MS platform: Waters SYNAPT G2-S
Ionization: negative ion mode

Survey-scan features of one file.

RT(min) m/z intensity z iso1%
13.81 332.800 4.1e2 - -
13.81 338.817 3.8e2 - -
13.81 112.985 3.4e2 - -
13.82 145.930 1.8e3 - -
13.82 153.902 3.5e2 - -
13.84 241.883 1.6e3 - -
13.84 197.892 7.4e2 - -
13.84 291.864 5.1e2 - -
13.84 371.841 3.6e2 - -
13.84 322.844 3.0e2 - -
13.86 358.811 4.8e2 - -
13.86 195.913 4.4e2 - -
13.89 270.829 1.4e3 - -
13.89 152.917 5.9e2 - -
13.89 151.887 4.4e2 - -
13.91 248.846 8.3e2 - -
13.91 315.827 7.5e2 - -
13.91 346.815 3.0e2 - -
13.91 286.802 2.9e2 - -
13.95 213.888 4.3e2 - -
13.99 368.795 3.5e2 - -
14.02 316.829 3.1e2 - -
14.04 367.789 4.1e2 - -
14.08 247.857 2.9e2 - -
14.09 249.835 3.7e2 - -
14.14 365.809 4.5e2 - -
14.14 190.928 3.6e2 - -
14.16 247.839 2.2e3 - -
14.17 232.875 8.8e2 - -
14.17 226.918 4.5e2 - -
14.19 272.828 4.4e2 - -
14.21 374.806 2.9e2 - -
14.22 218.905 3.1e2 - -
14.24 254.917 3.0e2 - -
14.26 330.842 6.3e2 - -
14.26 133.930 3.6e2 - -
14.26 358.841 2.9e2 - -
14.30 389.771 4.9e2 - -
14.34 221.842 5.1e2 - -
14.39 257.819 4.2e2 - -
14.42 310.870 2.9e2 - -
14.44 346.817 3.6e2 - -
14.52 336.860 3.9e2 - -
14.54 255.822 4.3e2 - -
14.57 219.845 8.0e2 - -
14.59 116.928 4.4e2 - -
